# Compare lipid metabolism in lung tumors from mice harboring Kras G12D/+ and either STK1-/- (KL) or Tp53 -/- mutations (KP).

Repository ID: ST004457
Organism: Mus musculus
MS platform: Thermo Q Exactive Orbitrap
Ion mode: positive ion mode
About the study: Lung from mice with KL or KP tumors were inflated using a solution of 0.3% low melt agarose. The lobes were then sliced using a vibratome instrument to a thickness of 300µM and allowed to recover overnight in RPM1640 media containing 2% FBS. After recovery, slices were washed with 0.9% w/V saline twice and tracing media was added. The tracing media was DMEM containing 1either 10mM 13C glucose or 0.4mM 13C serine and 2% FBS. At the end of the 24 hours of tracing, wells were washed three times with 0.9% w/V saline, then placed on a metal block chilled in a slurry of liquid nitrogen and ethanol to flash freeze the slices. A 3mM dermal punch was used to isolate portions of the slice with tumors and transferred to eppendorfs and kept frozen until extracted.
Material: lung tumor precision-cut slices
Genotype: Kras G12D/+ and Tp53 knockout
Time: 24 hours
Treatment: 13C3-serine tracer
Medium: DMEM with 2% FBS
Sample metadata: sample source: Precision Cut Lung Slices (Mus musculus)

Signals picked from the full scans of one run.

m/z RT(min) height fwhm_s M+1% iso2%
844.588 11.92 7.9e5 10 - -
607.566 11.93 2.0e6 6 52 -
842.626 11.94 2.7e6 5 46 -
762.503 11.94 2.5e6 7 55 -
1506.086 11.94 1.8e6 6 77 -
731.543 11.94 6.8e5 8 - -
765.562 11.94 6.2e5 4 - -
575.503 11.95 4.8e6 6 40 -
599.503 11.95 4.8e6 7 - -
766.573 11.95 4.5e6 5 - -
648.496 11.95 2.1e6 5 - -
750.533 11.95 1.8e6 3 - -
1473.071 11.95 1.7e6 9 - -
743.607 11.95 1.4e6 5 52 -
835.595 11.95 1.2e6 4 - -
789.546 11.95 1.1e6 9 - -
1449.070 11.95 1.0e6 13 - -
575.478 11.95 8.5e5 4 - -
714.541 11.95 7.5e5 6 - -
1482.088 11.95 6.1e5 3 - -
710.512 11.96 4.9e6 5 45 -
1549.102 11.96 4.6e6 6 - -
754.574 11.96 3.1e6 5 - -
1432.036 11.96 2.7e6 6 91 60
738.505 11.96 2.1e6 5 - -
1488.042 11.96 1.0e6 5 87 -
1487.086 11.96 9.5e5 5 - -
603.535 11.96 7.1e5 8 - -
976.058 11.97 1.3e6 4 - -
883.603 11.97 1.3e6 4 - -
1530.052 11.97 1.2e6 4 86 -
726.533 11.97 1.2e6 5 - -
1464.040 11.97 9.8e5 5 - -
1640.164 11.97 8.8e5 4 - -
814.559 11.97 8.0e5 8 - -
700.572 11.97 7.7e5 6 - -
678.507 11.97 5.6e5 6 - -
655.567 11.97 5.5e5 6 - -
1505.135 11.97 5.2e6 5 - -
738.661 11.97 1.7e6 7 - -
